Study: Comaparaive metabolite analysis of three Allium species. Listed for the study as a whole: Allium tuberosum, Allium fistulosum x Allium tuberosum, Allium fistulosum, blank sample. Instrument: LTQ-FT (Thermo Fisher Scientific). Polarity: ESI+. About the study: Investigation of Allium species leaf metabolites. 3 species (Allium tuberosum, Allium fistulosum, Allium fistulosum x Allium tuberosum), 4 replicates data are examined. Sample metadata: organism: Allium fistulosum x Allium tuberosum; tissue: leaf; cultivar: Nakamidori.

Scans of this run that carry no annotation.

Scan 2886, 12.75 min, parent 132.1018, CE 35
x <- c(86.137)
abundance <- c(100)

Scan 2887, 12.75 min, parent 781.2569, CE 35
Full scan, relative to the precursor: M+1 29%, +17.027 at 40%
x <- c(763.711, 763.057, 736.568, 719.116, 697.439, 606.030, 592.287, 521.079, 516.063, 507.350, 496.372, 492.467, 459.171, 448.529, 438.074, 421.139, 379.265, 367.108, 306.919, 290.131, 254.962, 242.176)
abundance <- c(26, 29, 100, 12, 31, 47, 70, 7, 21, 24, 21, 30, 52, 14, 15, 17, 30, 9, 9, 9, 23, 36)

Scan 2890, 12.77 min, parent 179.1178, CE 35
x <- c(166.984, 161.065, 151.112, 148.878, 147.093, 138.074, 136.986, 135.003, 133.073, 123.091, 121.100, 115.156, 109.099, 105.094, 95.093)
abundance <- c(9, 80, 21, 5, 100, 23, 91, 12, 44, 12, 9, 6, 13, 5, 16)

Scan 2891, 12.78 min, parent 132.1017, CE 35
x <- c(86.095)
abundance <- c(100)

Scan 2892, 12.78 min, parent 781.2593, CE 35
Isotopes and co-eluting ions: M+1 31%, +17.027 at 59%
x <- c(767.470, 765.751, 763.022, 762.037, 734.874, 690.968, 665.515, 662.160, 660.817, 649.827, 648.967, 638.156, 635.159, 630.320, 627.951, 620.159, 605.898, 544.952, 527.390, 366.173, 308.944, 236.884)
abundance <- c(30, 14, 74, 10, 14, 12, 40, 9, 8, 100, 29, 11, 39, 44, 16, 14, 10, 15, 11, 23, 10, 14)

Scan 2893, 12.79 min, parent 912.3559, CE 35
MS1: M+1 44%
x <- c(780.389, 762.884, 761.175, 760.114, 648.761, 630.923, 611.009, 590.715, 516.443, 498.692, 496.316, 458.684, 457.045, 438.833, 416.941, 365.815, 364.826, 346.934, 326.904, 325.132, 306.989, 284.917)
abundance <- c(40, 12, 10, 25, 100, 19, 8, 12, 58, 11, 21, 49, 36, 14, 15, 14, 79, 10, 19, 48, 33, 31)

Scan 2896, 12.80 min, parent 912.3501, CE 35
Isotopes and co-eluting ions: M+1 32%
x <- c(780.871, 780.141, 779.195, 760.034, 648.732, 630.892, 590.660, 516.838, 496.685, 458.844, 457.068, 441.006, 438.656, 416.933, 365.914, 364.814, 326.762, 324.999, 309.107, 306.964, 286.944, 284.886)
abundance <- c(20, 20, 12, 23, 100, 15, 14, 46, 26, 63, 31, 18, 13, 35, 13, 77, 33, 69, 12, 34, 14, 36)

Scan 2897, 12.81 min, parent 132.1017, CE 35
x <- c(86.059)
abundance <- c(100)

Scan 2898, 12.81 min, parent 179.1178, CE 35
x <- c(170.143, 166.873, 161.100, 151.154, 147.075, 137.986, 137.013, 135.120, 133.073, 121.159, 119.149, 115.087, 108.899, 95.085, 91.102, 89.020)
abundance <- c(7, 10, 54, 15, 100, 23, 49, 4, 28, 9, 5, 5, 7, 8, 25, 9)

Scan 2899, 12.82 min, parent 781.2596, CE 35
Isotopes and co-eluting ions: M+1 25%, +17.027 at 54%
x <- c(765.294, 764.067, 762.869, 761.948, 759.573, 709.858, 697.418, 683.131, 649.660, 567.097, 485.123, 424.505, 395.858, 382.870, 366.821, 343.019, 341.037, 322.884, 314.317, 306.696, 288.032, 265.196)
abundance <- c(35, 67, 100, 40, 67, 29, 44, 31, 91, 42, 41, 40, 36, 62, 29, 31, 38, 34, 31, 33, 80, 41)

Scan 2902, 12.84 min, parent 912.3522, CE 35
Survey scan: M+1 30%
x <- c(780.939, 780.028, 760.215, 649.045, 648.443, 630.797, 628.419, 516.668, 498.389, 460.661, 458.948, 458.310, 456.665, 441.080, 416.990, 365.710, 364.709, 342.858, 325.022, 309.160, 306.939, 284.867)
abundance <- c(19, 27, 23, 42, 100, 21, 20, 41, 15, 21, 71, 20, 28, 22, 26, 22, 82, 14, 73, 15, 34, 60)

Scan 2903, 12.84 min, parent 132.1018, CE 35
x <- c(86.082)
abundance <- c(100)
